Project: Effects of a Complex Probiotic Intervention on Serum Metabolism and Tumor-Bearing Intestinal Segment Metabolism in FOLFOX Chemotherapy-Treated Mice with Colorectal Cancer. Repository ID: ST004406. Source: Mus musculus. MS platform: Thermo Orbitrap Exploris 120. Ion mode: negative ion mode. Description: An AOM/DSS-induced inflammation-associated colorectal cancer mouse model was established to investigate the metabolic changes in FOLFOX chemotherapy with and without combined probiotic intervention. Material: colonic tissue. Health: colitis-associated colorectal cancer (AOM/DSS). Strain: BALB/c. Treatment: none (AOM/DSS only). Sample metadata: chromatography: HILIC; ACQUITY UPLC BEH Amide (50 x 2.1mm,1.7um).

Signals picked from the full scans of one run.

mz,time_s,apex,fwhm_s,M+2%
575.196,221,7.7e5,3,-
914.299,221,6.9e5,3,-
912.321,221,6.6e5,3,-
576.192,221,5.6e5,3,-
1027.399,221,5.1e5,3,-
597.178,221,4.1e5,3,-
770.297,221,4.0e5,3,-
852.300,221,3.8e5,3,-
197.021,221,3.4e5,4,-
361.136,221,3.0e5,3,-
659.264,221,2.8e5,3,-
257.042,221,2.5e5,3,-
854.278,221,1.5e5,3,-
673.171,221,1.4e5,3,-
292.071,221,1.4e5,3,-
645.249,221,1.3e5,3,-
971.338,221,1.2e5,3,-
346.126,221,1.1e5,3,-
155.020,222,5.1e5,3,-
256.094,222,5.0e5,3,-
396.081,222,4.8e5,3,-
818.281,222,4.8e5,3,35
195.050,222,3.0e5,7,-
153.990,222,2.6e5,3,-
388.147,222,2.5e5,5,-
816.303,222,2.3e5,3,-
113.035,222,1.9e5,7,-
187.108,222,1.8e5,3,-
659.175,222,1.7e5,3,-
798.292,222,1.6e5,3,-
231.060,222,1.6e5,6,-
611.172,222,1.6e5,3,-
415.305,222,1.2e5,127,-
492.099,222,1.1e5,3,-
269.005,222,1.1e5,4,-
210.053,223,1.7e6,4,-
228.063,223,1.6e6,4,-
559.201,223,1.4e6,3,-
284.089,223,5.3e5,3,-
541.191,223,3.5e5,3,-
338.097,223,3.2e5,5,-
623.194,223,2.8e5,3,-
130.050,223,2.4e5,5,-
114.019,223,2.0e5,3,-
880.295,223,1.5e5,3,-
354.071,223,1.4e5,5,-
882.274,223,1.4e5,3,-
474.104,223,1.2e5,3,-
314.027,223,1.2e5,15,-
301.116,223,1.1e5,3,-
728.251,223,7.2e5,2,-
147.029,223,6.9e5,5,-
123.902,223,3.7e5,102,-
714.235,223,3.1e5,5,-
660.248,223,1.8e5,3,-
305.074,223,1.7e5,3,-
85.029,223,1.4e5,7,-
384.102,223,1.4e5,3,-
417.321,223,1.1e5,47,-
553.152,224,1.1e6,3,-
457.134,224,1.1e6,3,-
425.129,224,5.6e5,5,-
217.045,224,4.7e5,3,-
635.155,224,2.2e5,3,-
694.170,224,2.0e5,3,-
556.128,224,1.9e5,3,-
507.132,224,1.5e5,5,-
672.189,224,1.4e5,3,-
431.142,224,1.4e5,5,-
275.098,224,1.3e5,3,-
318.032,224,1.1e5,6,-
666.140,225,1.4e6,3,-
403.147,225,9.4e5,4,-
261.072,225,9.1e5,3,-
378.053,225,8.8e5,5,-
708.186,225,8.6e5,3,-
686.204,225,8.1e5,3,-
640.184,225,6.7e5,3,-
644.158,225,5.2e5,2,-
533.087,225,5.0e5,3,-
135.980,225,5.0e5,4,-
236.029,225,4.4e5,4,-
315.022,225,4.3e5,3,-
227.043,225,3.8e5,4,-
152.995,225,3.0e5,8,-
662.166,225,2.6e5,3,-
312.024,225,2.6e5,4,-
409.161,225,2.5e5,3,-
215.045,225,2.0e5,3,-
313.972,225,2.0e5,3,-
394.027,225,1.9e5,5,-
682.112,225,1.8e5,3,-
646.198,225,1.7e5,3,-
367.115,225,1.6e5,3,-
78.960,225,1.2e5,6,-
626.169,225,1.1e5,4,-
299.025,225,1.6e6,5,-
128.035,225,1.2e6,5,-
389.096,225,1.2e6,3,-
620.119,225,1.0e6,3,-
688.121,225,9.7e5,3,-
102.056,225,8.6e5,4,-
361.100,225,5.9e5,3,-
467.058,225,5.8e5,3,-
285.011,225,5.4e5,3,-
399.056,225,5.1e5,3,-
305.043,225,4.6e5,4,-
151.056,225,4.5e5,3,-
642.102,225,3.7e5,3,-
421.038,225,3.5e5,4,-
636.092,225,3.3e5,3,-
536.062,225,3.3e5,3,-
134.049,225,2.9e5,4,-
626.133,225,2.7e5,3,-
558.131,225,2.6e5,3,-
857.156,225,2.4e5,3,-
704.096,225,2.3e5,3,-
556.162,225,2.3e5,3,-
549.061,225,2.2e5,3,-
243.061,225,1.8e5,2,-
327.058,225,1.6e5,4,-
879.138,225,1.6e5,3,-
320.054,225,1.5e5,4,-
658.074,225,1.4e5,3,-
281.017,225,1.3e5,3,-
147.042,225,1.3e5,3,-
245.970,225,1.3e5,3,-
572.181,225,1.1e5,3,-
168.027,226,1.7e6,5,-
405.064,226,1.5e6,3,-
321.093,226,1.4e6,3,-
337.061,226,6.9e5,3,-
228.048,226,5.7e5,5,-
574.099,226,5.4e5,3,-
343.075,226,4.5e5,3,-
411.078,226,4.2e5,4,-
552.117,226,4.0e5,3,-
160.024,226,3.8e5,5,-
487.067,226,3.5e5,4,-
468.060,226,3.4e5,3,-
316.042,226,2.6e5,3,-
580.113,226,2.6e5,3,-
107.066,226,2.5e5,3,-
596.083,226,2.5e5,3,-
590.072,226,2.4e5,3,-
319.042,226,2.2e5,7,-
353.036,226,2.2e5,3,-
327.107,226,2.0e5,3,-
503.041,226,2.0e5,4,-
234.062,226,1.8e5,5,-
490.042,226,1.7e5,3,-
288.119,226,1.7e5,4,-
334.006,226,1.7e5,4,-
162.030,226,1.4e5,13,-
474.073,226,1.2e5,3,-
427.051,226,1.1e5,3,-
305.063,226,1.0e5,13,-
488.160,226,1.0e5,3,-
250.030,227,1.1e6,4,-
237.036,227,6.5e5,3,-
266.004,227,4.8e5,4,-
241.011,227,4.0e5,3,-
359.043,227,3.6e5,3,-
256.044,227,3.4e5,5,-
404.103,227,2.4e5,4,-
365.057,227,2.3e5,3,-
253.004,227,2.2e5,3,-
375.017,227,2.0e5,3,-
460.057,227,1.9e5,5,-
381.028,227,1.9e5,5,-
228.036,227,1.6e5,4,-
244.013,227,1.5e5,4,-
272.017,227,1.4e5,4,-
184.001,227,1.4e5,5,-
173.056,227,1.4e5,4,-
338.046,227,1.2e5,4,-
247.092,227,6.1e5,5,-
217.082,227,3.9e5,2,-
332.033,227,3.5e5,4,-
236.004,227,2.0e5,11,-
380.059,227,1.8e5,5,-
348.007,227,1.7e5,3,-
414.035,227,1.1e5,3,-
259.056,227,1.1e5,4,-
247.989,227,1.1e5,9,-
301.064,228,8.6e5,4,-
369.066,228,5.7e5,4,-
301.032,228,5.1e5,9,-
388.108,228,3.3e5,3,-
307.078,228,3.2e5,11,-
391.048,228,1.8e5,3,-
335.065,228,1.7e5,3,-
329.060,228,1.4e5,5,-
246.980,228,1.2e5,14,-
361.002,228,1.1e5,4,-
300.048,229,1.3e6,6,20
136.964,229,1.2e6,7,-
270.001,229,1.1e6,3,-
374.977,229,8.2e5,3,-
203.030,229,5.0e5,3,-
376.974,229,4.3e5,3,-
378.973,229,3.5e5,2,-
288.011,229,3.3e5,3,-
323.045,229,3.2e5,3,-
268.022,229,2.4e5,8,-
389.131,229,1.9e5,5,-
299.064,229,1.9e5,6,-
284.028,229,1.7e5,3,-
325.113,229,1.3e5,3,-
224.980,229,1.2e5,3,-
339.020,229,1.1e5,4,-
269.006,229,1.0e5,9,-
300.011,229,8.1e5,4,-
382.099,229,7.4e5,3,-
214.033,229,5.0e5,6,-
154.012,229,4.9e5,7,-
508.015,229,3.5e5,3,-
71.013,229,3.1e5,11,-
218.967,229,2.3e5,3,-
303.022,229,2.1e5,5,-
138.979,229,1.8e5,3,-
279.034,229,1.3e5,10,-
285.048,229,1.3e5,7,-
372.025,229,1.2e5,5,-
217.007,230,1.6e6,7,-
236.014,230,1.3e6,7,-
251.988,230,6.0e5,6,-
318.017,230,5.1e5,6,-
309.030,230,5.0e5,4,-
267.985,230,4.7e5,3,-
331.012,230,3.1e5,4,-
288.032,230,2.9e5,5,-
317.074,230,2.9e5,6,-
238.989,230,2.5e5,5,-
305.021,230,2.3e5,9,-
214.020,230,2.0e5,8,-
346.986,230,1.8e5,5,-
325.005,230,1.7e5,5,-
229.997,230,1.5e5,7,-
400.020,230,1.4e5,5,-
415.993,230,1.3e5,6,-
275.020,230,1.3e5,5,-
320.992,230,1.2e5,6,-
373.984,230,1.1e5,4,-
442.068,230,1.1e5,3,-
296.023,230,1.1e5,6,-
254.963,230,1.0e5,6,-
318.058,231,1.1e6,7,-
349.053,231,6.7e5,7,-
217.991,231,4.3e5,7,-
333.991,231,2.4e5,7,-
283.027,231,2.1e5,11,-
400.061,231,1.4e5,7,-
387.024,231,1.2e5,9,-
247.970,231,1.0e5,7,-
373.100,232,8.7e5,3,-
322.066,232,7.5e5,3,-
303.059,232,6.2e5,3,-
395.082,232,5.4e5,3,-
404.069,232,4.3e5,3,-
417.064,232,4.0e5,3,-
286.032,232,2.6e5,9,-
241.022,232,2.6e5,3,-
240.063,232,2.5e5,2,-
345.031,232,2.0e5,6,-
299.005,232,1.7e5,11,-
486.043,232,1.4e5,2,-
168.042,232,1.4e5,3,-
325.040,232,1.3e5,3,-
365.030,232,1.2e5,11,-
160.061,232,1.1e5,5,-
328.007,232,1.1e5,2,-
217.082,232,1.6e6,3,-
223.019,232,2.5e5,13,-
133.008,232,2.4e5,5,-
304.043,232,1.8e5,7,-
328.057,233,2.7e5,9,-
143.991,233,2.6e5,12,-
386.032,233,1.7e5,7,-
244.006,233,1.2e5,9,-
219.998,234,1.7e6,3,-
201.025,234,1.1e6,17,-
346.054,234,8.1e5,5,-
254.014,234,8.1e5,12,-
353.035,234,6.4e5,3,-
211.012,234,4.9e5,3,-
282.994,234,3.9e5,3,-
375.017,234,3.1e5,3,-
332.110,234,2.2e5,4,-
235.972,234,1.9e5,3,-
172.957,234,1.9e5,12,-
384.004,234,1.7e5,5,-
381.007,234,1.2e5,9,-
428.057,234,1.2e5,4,-
235.953,234,6.6e5,7,-
317.975,234,3.7e5,5,-
240.870,234,3.5e5,6,-
237.870,234,2.7e5,6,-
238.869,234,2.5e5,6,-
534.095,234,2.3e5,3,-
234.871,234,2.1e5,6,-
236.869,234,1.7e5,5,-
239.870,234,1.6e5,6,-
313.930,234,1.5e5,7,-
242.872,234,1.4e5,5,-
277.999,234,1.3e5,7,-
356.170,234,1.3e5,14,-
306.075,235,1.7e6,9,-
274.103,235,1.3e6,3,-
308.055,235,8.7e5,3,-
302.001,235,7.0e5,6,-
435.039,235,3.6e5,3,-
243.098,235,2.3e5,3,-
367.054,235,1.7e5,7,-
457.020,235,1.6e5,3,-
255.059,235,1.4e5,3,-
283.104,235,1.4e5,5,-
154.947,235,1.4e5,12,-
225.050,235,1.3e5,5,-
232.045,235,1.1e5,7,-
472.994,235,1.1e5,3,-
539.064,236,1.7e6,3,-
203.067,236,1.2e6,3,-
295.993,236,1.0e6,4,7
561.047,236,8.3e5,3,-
343.014,236,7.8e5,4,-
362.022,236,7.1e5,4,-
413.057,236,5.8e5,3,-
377.997,236,4.7e5,3,-
555.038,236,4.1e5,3,-
577.020,236,3.9e5,3,-
364.996,236,3.6e5,4,-
583.028,236,3.2e5,3,-
444.025,236,3.0e5,4,-
272.088,236,2.6e5,5,-
798.109,236,2.2e5,2,-
370.014,236,2.1e5,4,-
158.045,236,2.1e5,3,-
399.979,236,2.1e5,4,-
340.027,236,2.0e5,4,-
599.002,236,1.9e5,3,-
380.970,236,1.8e5,4,-
565.120,236,1.8e5,3,-
451.013,236,1.7e5,3,-
459.999,236,1.6e5,4,-
391.996,236,1.4e5,4,-
358.989,236,1.3e5,4,-
429.031,236,1.2e5,3,-
362.010,236,1.2e5,7,-
587.102,236,1.1e5,3,-
659.016,236,1.0e5,3,-
219.061,236,1.2e6,3,-
202.035,236,9.3e5,3,-
304.060,236,8.4e5,15,-
680.072,236,8.1e5,2,-
315.011,236,7.4e5,4,-
235.991,236,5.0e5,10,-
323.027,236,3.3e5,3,-
213.016,236,3.2e5,3,-
485.056,236,2.8e5,3,-
78.959,236,2.6e5,5,-
507.038,236,2.5e5,3,-
327.000,236,2.3e5,5,-
612.121,236,2.2e5,3,-
285.001,236,1.8e5,4,-
328.007,236,1.6e5,3,-
357.962,236,1.3e5,3,-
254.006,236,1.2e5,4,-
254.990,236,1.2e5,4,-
357.010,236,1.1e5,5,-
315.022,236,1.0e5,3,-
353.076,237,1.7e6,3,-
226.011,237,1.4e6,4,-
257.006,237,1.2e6,4,-
244.022,237,9.6e5,4,-
298.980,237,9.2e5,3,-
260.088,237,8.8e5,4,-
437.000,237,5.5e5,3,-
317.027,237,4.6e5,3,-
247.994,237,3.9e5,3,-
320.055,237,3.5e5,4,-
580.131,237,3.4e5,3,-
135.970,237,2.3e5,16,-
375.058,237,2.1e5,3,-
347.037,237,1.7e5,3,-
602.113,237,1.7e5,3,-
263.967,237,1.1e5,3,-
218.030,237,1.1e5,3,-
138.979,237,1.1e5,3,-
497.012,237,1.0e5,3,-
191.019,238,1.3e6,5,-
194.905,238,1.3e6,5,-
210.971,238,1.2e6,5,-
226.995,238,8.6e5,4,-
331.042,238,6.0e5,3,-
558.062,238,5.5e5,3,-
343.068,238,4.8e5,3,-
282.974,238,4.0e5,4,-
96.969,238,3.4e5,15,-
244.140,238,3.2e5,3,-
